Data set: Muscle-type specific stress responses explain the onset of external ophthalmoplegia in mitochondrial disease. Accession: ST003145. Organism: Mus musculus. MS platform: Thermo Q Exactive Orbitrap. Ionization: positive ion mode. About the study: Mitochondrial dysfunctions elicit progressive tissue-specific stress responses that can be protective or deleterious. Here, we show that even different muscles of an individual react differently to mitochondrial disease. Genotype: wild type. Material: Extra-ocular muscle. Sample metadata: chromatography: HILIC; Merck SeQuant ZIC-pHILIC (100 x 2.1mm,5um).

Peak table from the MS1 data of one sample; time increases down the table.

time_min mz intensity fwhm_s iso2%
12.16 293.084 4.4e5 14 -
12.16 521.067 2.1e5 18 -
12.16 266.042 1.6e5 9 -
12.16 219.134 1.5e5 12 -
12.16 338.902 1.5e5 15 -
12.16 237.016 1.2e5 12 -
12.16 163.060 1.1e5 20 -
12.18 402.977 5.6e5 14 -
12.18 308.074 1.5e5 12 -
12.20 428.099 2.3e5 13 -
12.20 522.936 1.2e5 9 -
12.20 429.090 1.2e5 13 -
12.20 500.955 1.1e5 11 -
12.22 405.009 2.8e5 13 -
12.22 144.102 2.6e5 15 -
12.22 471.085 1.1e5 12 -
12.24 120.091 1.1e5 77 -
12.26 584.089 3.8e5 11 -
12.26 647.117 1.7e5 16 -
12.28 427.095 1.5e6 13 -
12.28 74.071 1.2e6 38 -
12.28 61.040 6.6e5 42 -
12.28 449.077 5.2e5 13 -
12.28 174.149 4.9e5 20 -
12.28 232.140 4.8e5 9 -
12.28 382.865 4.2e5 16 -
12.28 589.044 1.9e5 11 -
12.28 471.059 1.8e5 12 -
12.28 360.884 1.5e5 15 -
12.28 118.082 1.3e5 40 -
12.28 611.140 1.2e5 21 -
12.28 217.950 1.1e5 21 -
12.30 262.907 1.5e6 18 -
12.30 240.925 8.6e5 21 -
12.30 399.144 8.3e5 9 -
12.30 291.130 2.6e5 12 -
12.30 262.151 2.0e5 8 -
12.30 549.140 1.9e5 15 -
12.30 404.847 1.5e5 12 -
12.32 178.059 1.8e6 21 -
12.32 244.896 2.5e5 18 -
12.32 200.975 2.0e5 22 -
12.32 346.889 1.4e5 16 -
12.32 212.212 1.3e5 20 -
12.32 156.084 1.3e5 12 -
12.34 132.102 6.2e5 14 -
12.34 133.074 1.6e5 16 -
12.34 136.048 1.1e5 41 -
12.36 183.975 9.4e5 38 -
12.36 252.993 2.1e5 16 -
12.36 193.095 1.3e5 16 -
12.36 118.091 1.2e5 38 -
12.36 274.975 1.2e5 18 -
12.37 284.889 6.9e5 18 -
12.37 306.871 3.0e5 21 -
12.37 198.097 2.6e5 13 -
12.37 344.993 2.0e5 12 -
12.39 323.011 1.6e6 13 -
12.39 128.948 1.7e5 12 -
12.39 295.996 1.4e5 11 -
12.39 301.070 1.2e5 9 -
12.39 274.014 1.1e5 14 -
12.41 106.972 1.4e6 8 -
12.41 105.042 9.5e5 16 -
12.41 152.057 3.1e5 12 -
12.41 200.041 2.4e5 41 -
12.43 244.079 2.1e6 15 -
12.43 383.116 3.8e5 9 -
12.43 176.165 2.2e5 27 -
12.43 506.006 1.2e5 8 -
12.45 386.047 1.5e6 11 -
12.45 225.034 2.4e5 12 -
12.45 205.957 1.1e5 33 -
12.45 300.036 1.1e5 15 -
12.47 689.210 7.1e5 19 -
12.47 309.017 5.2e5 12 -
12.47 408.029 4.7e5 12 -
12.47 430.011 1.9e5 11 -
12.47 299.085 1.5e5 11 -
12.49 684.255 8.1e5 19 -
12.49 485.064 6.4e5 9 -
12.49 277.103 3.9e5 11 -
12.49 226.930 1.9e5 39 -
12.51 402.978 9.8e5 12 -
12.51 569.046 1.1e5 9 -
12.53 127.039 9.0e5 12 -
12.53 521.067 3.3e5 9 -
12.53 216.066 2.6e5 27 -
12.53 128.948 2.4e5 20 -
12.53 140.011 1.3e5 13 -
12.53 265.008 1.2e5 13 -
12.53 530.923 1.2e5 12 -
12.55 243.026 2.5e6 12 3
12.55 225.016 2.3e6 11 -
12.55 106.972 2.3e6 8 -
12.55 148.060 1.3e6 12 -
12.55 424.959 9.2e5 13 -
12.55 207.005 6.0e5 11 -
12.55 543.048 4.8e5 8 -
12.55 565.030 4.5e5 8 -
